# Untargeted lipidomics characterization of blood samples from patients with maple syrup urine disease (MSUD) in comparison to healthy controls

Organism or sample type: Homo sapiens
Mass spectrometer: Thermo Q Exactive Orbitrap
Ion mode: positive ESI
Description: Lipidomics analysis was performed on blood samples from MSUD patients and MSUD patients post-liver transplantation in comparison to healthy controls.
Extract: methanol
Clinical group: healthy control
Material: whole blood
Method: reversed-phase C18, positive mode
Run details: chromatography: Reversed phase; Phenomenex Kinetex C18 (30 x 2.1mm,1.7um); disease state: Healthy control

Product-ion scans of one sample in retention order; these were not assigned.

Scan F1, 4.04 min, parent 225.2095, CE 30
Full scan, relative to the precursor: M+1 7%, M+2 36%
60.082:26
88.113:170
102.128:999
122.932:28

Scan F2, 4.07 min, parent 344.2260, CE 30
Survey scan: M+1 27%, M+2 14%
102.092:40
102.914:31
241.235:43
284.295:999
284.326:52

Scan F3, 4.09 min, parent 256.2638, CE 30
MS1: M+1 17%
52.026:38
53.979:32
62.020:30
88.076:56
174.106:43
199.208:37
221.803:40
256.263:999

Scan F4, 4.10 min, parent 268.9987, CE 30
104.993:999
109.101:113
121.927:82
190.078:90
223.181:336

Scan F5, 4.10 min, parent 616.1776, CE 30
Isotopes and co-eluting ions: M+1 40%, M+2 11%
73.026:531
96.886:614
116.866:604
244.770:672
350.336:685
444.138:743
501.266:735
538.034:999
557.159:678

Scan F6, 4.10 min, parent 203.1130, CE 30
52.479:442
53.710:488
55.429:568
62.234:475
63.774:476
71.538:679
91.553:581
119.020:999
158.339:573

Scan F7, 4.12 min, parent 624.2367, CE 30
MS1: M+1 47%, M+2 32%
64.069:271
88.113:440
133.984:282
137.121:290
217.805:328
225.044:643
239.095:999

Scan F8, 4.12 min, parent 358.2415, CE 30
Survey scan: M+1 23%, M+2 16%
63.067:695
76.686:605
82.364:648
91.551:999
91.556:960
104.652:639
106.739:623
141.997:813
207.581:781
257.345:690

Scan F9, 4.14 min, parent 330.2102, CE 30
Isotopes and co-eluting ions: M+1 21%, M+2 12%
117.911:999
125.112:947
136.956:879
169.835:905

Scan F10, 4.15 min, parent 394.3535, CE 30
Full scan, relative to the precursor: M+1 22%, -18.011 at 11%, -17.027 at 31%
88.113:550
89.061:999
91.029:612
195.123:807
209.118:552

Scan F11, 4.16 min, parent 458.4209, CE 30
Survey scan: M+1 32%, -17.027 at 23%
59.061:772
88.113:999
122.860:157
363.225:185

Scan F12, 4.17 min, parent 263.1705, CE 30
75.884:145
101.009:195
116.071:186
119.020:864
137.030:346
159.932:125
161.041:219
161.066:999
179.062:127
179.076:782

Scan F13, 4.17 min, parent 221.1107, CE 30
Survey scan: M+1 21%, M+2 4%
113.024:298
132.938:104
147.884:106
158.822:99
161.044:268
162.044:98
171.187:103
221.110:999

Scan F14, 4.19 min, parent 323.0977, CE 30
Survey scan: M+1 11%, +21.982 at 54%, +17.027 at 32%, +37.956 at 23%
56.946:859
74.065:812
100.028:852
148.118:899
225.767:999
232.089:963

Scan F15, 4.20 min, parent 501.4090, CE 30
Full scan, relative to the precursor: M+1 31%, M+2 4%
62.416:28
66.764:28
67.179:25
88.113:870
91.516:30
91.553:112
102.128:999
102.233:29
161.547:32
273.095:31

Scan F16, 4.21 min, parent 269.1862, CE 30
97.117:121
104.993:999
109.101:125
149.024:128
154.835:107
223.181:563
269.186:760

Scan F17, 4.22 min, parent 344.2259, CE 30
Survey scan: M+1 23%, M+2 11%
50.031:36
84.915:30
88.076:42
241.236:107
284.295:999

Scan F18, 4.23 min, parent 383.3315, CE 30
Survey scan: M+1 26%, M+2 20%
52.563:128
57.643:161
60.618:126
91.556:201
310.626:214
313.632:187
340.087:176
373.120:160
383.330:999

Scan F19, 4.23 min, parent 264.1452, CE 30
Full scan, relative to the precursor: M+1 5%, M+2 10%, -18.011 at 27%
57.071:371
60.057:307
70.953:340
114.882:347
116.053:999
125.835:387
128.143:414
172.115:785

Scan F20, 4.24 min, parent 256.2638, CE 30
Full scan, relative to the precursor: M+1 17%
57.071:36
75.001:31
83.991:39
88.076:38
172.968:34
194.010:63
207.039:35
256.264:999

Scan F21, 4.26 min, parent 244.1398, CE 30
101.009:159
119.019:999
137.030:424
142.035:660
156.896:178
160.045:365
161.066:989
179.077:757
200.091:203
226.182:207

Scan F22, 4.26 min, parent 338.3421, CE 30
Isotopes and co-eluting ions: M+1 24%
57.071:471
69.071:613
71.086:593
81.070:413
83.086:652
97.102:446
111.081:375
111.117:444
256.264:468
338.342:999

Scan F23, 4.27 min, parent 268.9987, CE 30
78.964:82
104.993:999
149.023:90
223.182:524

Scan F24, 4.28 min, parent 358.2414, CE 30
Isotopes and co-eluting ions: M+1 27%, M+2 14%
73.096:780
73.937:692
78.895:858
88.113:999
189.099:748
291.271:819
312.008:789

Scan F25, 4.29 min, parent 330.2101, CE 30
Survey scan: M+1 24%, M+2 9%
102.128:903
149.123:999
275.942:929
282.311:900

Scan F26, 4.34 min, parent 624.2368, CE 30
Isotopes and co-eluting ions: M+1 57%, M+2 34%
80.092:392
88.113:491
114.997:447
177.131:432
225.043:858
239.096:999
248.959:414
355.065:480
578.212:524
584.988:473

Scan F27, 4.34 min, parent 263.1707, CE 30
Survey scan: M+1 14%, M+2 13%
101.009:190
119.019:873
137.030:393
161.040:221
161.066:999
179.077:814

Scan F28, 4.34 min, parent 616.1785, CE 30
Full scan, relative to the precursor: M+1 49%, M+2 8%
361.107:999
443.218:934
453.388:948
522.590:926

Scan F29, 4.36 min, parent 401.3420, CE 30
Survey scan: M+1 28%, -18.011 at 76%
119.050:490
141.920:216
251.880:289
401.341:999

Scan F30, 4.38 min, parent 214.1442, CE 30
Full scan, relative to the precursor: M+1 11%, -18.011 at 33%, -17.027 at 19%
87.082:256
88.040:275
110.097:571
121.044:333
126.128:375
156.102:786
168.139:683
214.144:999

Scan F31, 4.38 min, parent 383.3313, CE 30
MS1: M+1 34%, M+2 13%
73.939:149
105.118:160
292.722:165
343.152:181
383.329:999

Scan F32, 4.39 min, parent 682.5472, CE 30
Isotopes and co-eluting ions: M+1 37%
56.158:724
67.212:736
77.424:713
78.178:821
88.131:783
91.552:999
106.314:841
111.149:800
113.010:706
131.538:816

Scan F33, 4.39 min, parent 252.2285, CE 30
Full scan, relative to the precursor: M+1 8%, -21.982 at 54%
83.866:544
102.128:999
142.072:552

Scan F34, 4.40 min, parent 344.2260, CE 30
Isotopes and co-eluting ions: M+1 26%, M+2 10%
72.042:43
123.992:47
241.236:79
284.295:999

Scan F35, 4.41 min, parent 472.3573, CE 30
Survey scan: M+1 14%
59.061:999
88.113:753
102.128:758
232.240:427
352.102:432

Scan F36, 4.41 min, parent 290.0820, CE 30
58.090:138
81.913:163
84.104:140
169.087:270
187.978:251
205.988:999
248.033:184

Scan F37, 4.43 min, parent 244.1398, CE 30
88.860:210
97.920:185
119.020:999
137.029:488
142.035:652
160.046:430
161.066:808
179.076:756
195.226:227
230.883:203

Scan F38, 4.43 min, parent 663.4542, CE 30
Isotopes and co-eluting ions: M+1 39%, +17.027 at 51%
55.256:800
57.560:907
58.098:795
60.809:794
77.291:866
135.951:983
149.981:999
183.648:976

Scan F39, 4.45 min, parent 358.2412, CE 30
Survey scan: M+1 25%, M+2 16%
53.985:770
66.087:860
69.879:722
191.012:934
209.079:999
324.872:846

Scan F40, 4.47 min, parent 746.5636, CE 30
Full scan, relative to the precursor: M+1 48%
71.086:636
89.060:827
184.073:999
190.949:781
285.299:797
528.451:794

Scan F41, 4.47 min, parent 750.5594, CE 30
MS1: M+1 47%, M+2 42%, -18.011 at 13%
55.267:186
65.870:194
70.801:187
72.472:220
76.423:201
88.113:999
115.709:266
126.897:224
146.735:216
378.288:234

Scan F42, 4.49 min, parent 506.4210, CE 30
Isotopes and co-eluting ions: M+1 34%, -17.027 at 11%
88.113:999
142.968:101
211.890:125
358.062:123

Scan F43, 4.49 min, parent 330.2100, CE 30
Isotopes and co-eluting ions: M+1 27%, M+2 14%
59.607:370
59.836:349
60.523:460
71.865:361
87.009:422
91.550:366
91.554:999
117.395:404
137.264:408
200.298:420

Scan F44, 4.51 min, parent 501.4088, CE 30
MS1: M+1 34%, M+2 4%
88.113:999
102.128:970
372.363:44
459.340:41

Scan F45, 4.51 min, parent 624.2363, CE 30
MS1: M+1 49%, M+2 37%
65.019:313
167.055:406
225.042:702
239.097:999
431.904:383

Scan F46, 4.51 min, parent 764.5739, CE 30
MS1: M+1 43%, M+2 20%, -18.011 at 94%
55.538:162
77.418:185
84.575:169
91.555:273
91.685:159
92.238:173
102.128:999
131.364:165
176.666:169
436.925:206

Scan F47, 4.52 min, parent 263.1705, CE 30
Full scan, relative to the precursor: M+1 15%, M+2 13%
101.009:177
108.847:110
119.020:999
132.138:157
137.030:492
161.041:161
161.066:913
171.828:115
179.077:406

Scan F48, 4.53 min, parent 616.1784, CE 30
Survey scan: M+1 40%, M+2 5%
54.993:625
64.969:784
85.986:731
101.882:883
153.908:847
260.052:943
290.173:891
308.875:807
396.031:999
440.291:962

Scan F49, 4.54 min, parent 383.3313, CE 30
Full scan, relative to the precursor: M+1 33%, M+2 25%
67.997:172
81.070:225
197.012:193
241.153:184
266.287:209
271.170:192
383.331:999

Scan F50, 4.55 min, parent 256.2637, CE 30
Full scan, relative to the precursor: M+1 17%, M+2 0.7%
60.910:77
117.148:75
194.009:131
196.064:230
200.939:76
256.263:999

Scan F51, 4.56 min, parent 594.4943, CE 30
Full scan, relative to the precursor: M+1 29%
59.930:576
89.060:999
140.128:667
146.000:677
193.157:687
350.228:801
467.939:714

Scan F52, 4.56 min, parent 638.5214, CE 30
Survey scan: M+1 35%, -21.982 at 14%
59.957:670
60.997:740
133.086:939
548.800:999

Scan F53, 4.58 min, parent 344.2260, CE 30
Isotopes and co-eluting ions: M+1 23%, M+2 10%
51.926:38
52.007:34
57.988:33
194.969:48
207.061:45
241.236:134
284.295:999

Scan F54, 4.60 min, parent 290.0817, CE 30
90.881:99
153.096:96
169.086:208
187.978:199
205.988:999
239.174:115
248.035:134

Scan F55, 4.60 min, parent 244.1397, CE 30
69.103:205
101.009:367
119.019:999
137.029:779
142.035:802
145.193:243
161.066:706
179.076:780
226.181:229
230.063:213

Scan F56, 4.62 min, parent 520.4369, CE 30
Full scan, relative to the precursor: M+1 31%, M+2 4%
64.025:167
84.102:168
102.128:999
130.159:319
223.252:232
346.987:227
476.029:214

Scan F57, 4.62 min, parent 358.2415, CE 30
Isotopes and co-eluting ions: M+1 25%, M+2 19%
50.405:523
52.329:600
63.295:520
67.635:605
91.555:999
96.632:595
117.112:758
127.135:715
137.620:599

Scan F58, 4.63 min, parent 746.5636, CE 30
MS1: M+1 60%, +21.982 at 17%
89.061:999
139.130:713
140.025:742
335.191:781

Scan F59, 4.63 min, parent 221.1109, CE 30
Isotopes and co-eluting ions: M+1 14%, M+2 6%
104.107:121
113.024:537
161.044:231
221.111:999

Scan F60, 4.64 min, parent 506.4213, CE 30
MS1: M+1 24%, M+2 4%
79.067:102
88.113:999
92.098:101
236.169:122

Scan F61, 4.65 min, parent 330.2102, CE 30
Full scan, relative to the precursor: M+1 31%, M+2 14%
80.201:759
84.741:720
96.234:740
97.333:856
103.520:863
115.706:999
131.159:785
188.825:728
218.580:815
246.900:787

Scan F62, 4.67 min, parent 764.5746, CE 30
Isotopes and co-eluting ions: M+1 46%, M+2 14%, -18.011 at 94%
94.995:130
102.129:999
125.904:122
649.718:178
698.613:186
716.622:200
741.521:167

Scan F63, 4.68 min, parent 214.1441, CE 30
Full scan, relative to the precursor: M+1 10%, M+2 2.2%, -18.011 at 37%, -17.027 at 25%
110.098:388
126.128:268
156.102:613
168.139:222
214.143:999

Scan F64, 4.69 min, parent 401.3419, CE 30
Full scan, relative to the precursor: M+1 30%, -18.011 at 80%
68.351:376
91.553:752
105.046:353
123.645:297
138.120:337
142.268:322
151.511:300
401.341:999

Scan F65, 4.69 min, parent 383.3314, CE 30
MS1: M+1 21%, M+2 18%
50.079:133
59.061:155
81.071:229
115.942:173
136.940:268
138.836:192
383.331:999

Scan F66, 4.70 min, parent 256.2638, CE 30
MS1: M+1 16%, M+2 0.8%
54.979:56
80.934:78
88.077:84
102.091:65
191.844:73
194.009:80
196.064:99
256.263:999

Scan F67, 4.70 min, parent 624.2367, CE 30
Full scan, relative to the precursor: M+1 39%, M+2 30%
115.884:479
225.044:518
239.095:999
299.061:540
387.866:465
408.338:581

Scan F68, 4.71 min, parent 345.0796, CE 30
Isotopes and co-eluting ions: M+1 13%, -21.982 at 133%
183.026:242
185.042:160
263.993:163
266.196:158
284.295:999
285.299:514
345.079:850

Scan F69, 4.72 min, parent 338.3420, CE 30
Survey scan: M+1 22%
57.071:345
81.071:402
83.086:700
97.102:751
129.841:344
256.264:579
338.342:999

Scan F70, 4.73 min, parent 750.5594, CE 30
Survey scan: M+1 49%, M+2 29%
57.287:160
66.634:168
70.564:160
71.537:162
88.113:999
91.554:327
150.244:165
197.381:176
245.703:184
294.206:208

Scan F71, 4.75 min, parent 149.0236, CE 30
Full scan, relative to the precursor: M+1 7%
105.034:669
149.023:999

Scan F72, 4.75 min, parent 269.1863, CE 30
104.993:932
112.138:149
165.182:141
223.181:608
269.186:999

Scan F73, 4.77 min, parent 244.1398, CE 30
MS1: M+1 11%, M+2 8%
101.009:220
119.019:999
137.030:533
142.035:585
160.046:244
161.066:739
179.053:42
179.077:628
184.082:70
203.114:42

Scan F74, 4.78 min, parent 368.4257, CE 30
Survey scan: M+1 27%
60.090:60
88.051:60
98.878:67
102.128:66
131.093:64
183.826:67
235.214:75
309.279:170
368.425:999

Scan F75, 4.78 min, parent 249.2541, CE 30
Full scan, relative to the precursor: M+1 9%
118.123:387
132.139:999
161.095:86
208.092:106

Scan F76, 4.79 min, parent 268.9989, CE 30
52.996:104
104.993:999
149.023:133
209.793:134
223.181:307
264.897:126

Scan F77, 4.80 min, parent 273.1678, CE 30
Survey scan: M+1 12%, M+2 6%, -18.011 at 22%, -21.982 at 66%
56.667:55
62.240:54
80.299:50
104.587:58
121.779:63
179.374:60
207.273:66
211.849:74
273.167:999

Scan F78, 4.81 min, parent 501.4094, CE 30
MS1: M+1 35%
88.113:999
102.128:724
239.056:269
308.819:275

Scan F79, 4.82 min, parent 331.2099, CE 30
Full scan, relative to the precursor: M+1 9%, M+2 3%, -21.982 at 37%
59.941:66
60.901:79
98.985:188
160.832:87
194.971:94
228.161:145
331.209:999

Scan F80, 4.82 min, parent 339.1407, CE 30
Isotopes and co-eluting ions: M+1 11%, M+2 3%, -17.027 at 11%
117.146:280
126.995:250
160.060:932
177.087:999
242.202:271
339.139:411

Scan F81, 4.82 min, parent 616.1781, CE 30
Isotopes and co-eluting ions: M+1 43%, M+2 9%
437.727:619
511.598:550
534.014:572
557.155:862
616.176:999

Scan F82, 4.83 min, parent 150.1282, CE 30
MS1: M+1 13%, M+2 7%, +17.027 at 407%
60.969:64
147.826:79
150.128:999

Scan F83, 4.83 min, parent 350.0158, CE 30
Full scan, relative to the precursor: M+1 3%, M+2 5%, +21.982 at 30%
103.008:288
190.051:999
262.034:496
350.014:435

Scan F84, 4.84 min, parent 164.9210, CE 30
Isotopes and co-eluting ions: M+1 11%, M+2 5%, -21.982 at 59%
50.060:327
52.010:299
81.022:323
123.081:514
164.921:999

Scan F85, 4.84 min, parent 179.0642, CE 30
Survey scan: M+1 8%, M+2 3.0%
58.606:96
90.571:101
91.553:307
102.466:100
109.733:113
168.753:108
179.064:999

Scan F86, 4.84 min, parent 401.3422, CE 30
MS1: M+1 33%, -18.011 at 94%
80.516:396
80.521:463
91.555:582
106.433:577
109.374:397
116.207:411
138.845:435
166.727:436
305.952:475
401.340:999

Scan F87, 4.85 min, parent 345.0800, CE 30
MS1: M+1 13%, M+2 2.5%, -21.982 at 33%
59.061:327
69.945:244
116.145:272
119.105:238
185.043:448
345.079:999

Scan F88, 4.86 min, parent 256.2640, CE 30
56.198:310
91.552:578
99.281:366
111.942:316
124.226:347
148.524:403
153.443:339
168.782:365
196.541:347
256.264:999

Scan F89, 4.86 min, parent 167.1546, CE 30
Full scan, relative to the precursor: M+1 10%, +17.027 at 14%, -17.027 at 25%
107.086:28
136.884:27
138.116:26
149.024:38
167.154:999

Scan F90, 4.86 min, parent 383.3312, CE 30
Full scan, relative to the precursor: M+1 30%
58.515:276
77.818:317
88.391:294
91.551:420
139.579:339
194.329:372
208.507:408
221.665:343
225.961:335
383.331:999

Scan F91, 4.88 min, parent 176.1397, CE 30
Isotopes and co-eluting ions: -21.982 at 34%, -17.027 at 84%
55.859:171
62.788:153
91.554:257
118.087:999
130.366:176
136.583:189

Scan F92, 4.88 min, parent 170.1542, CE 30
138.161:103
170.154:999

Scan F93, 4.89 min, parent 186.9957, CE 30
50.989:191
88.022:999
104.993:791
143.853:306
158.139:238

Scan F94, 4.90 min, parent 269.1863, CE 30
104.993:999
124.947:122
223.180:295
269.186:372

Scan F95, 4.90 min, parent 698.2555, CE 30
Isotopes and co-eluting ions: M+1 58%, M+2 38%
67.653:926
78.578:769
89.080:840
93.271:911
103.827:863
176.418:999
271.260:882
306.919:927

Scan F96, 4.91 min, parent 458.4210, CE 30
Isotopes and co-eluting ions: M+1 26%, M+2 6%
60.020:173
88.113:999
330.411:187
399.803:244

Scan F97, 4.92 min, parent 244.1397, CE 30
82.004:152
101.009:285
119.019:999
137.030:531
142.035:504
161.066:621
179.075:237
212.782:173

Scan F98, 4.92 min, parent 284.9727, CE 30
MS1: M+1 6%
53.974:492
57.446:529
73.164:570
91.553:966
120.967:999
151.512:597
154.710:556
248.561:643

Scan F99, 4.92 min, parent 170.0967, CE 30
78.879:83
86.097:102
92.050:97
109.102:87
112.113:82
128.954:131
141.127:120
170.097:999

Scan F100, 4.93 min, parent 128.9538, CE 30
62.983:158
86.097:61
88.113:999
128.954:872
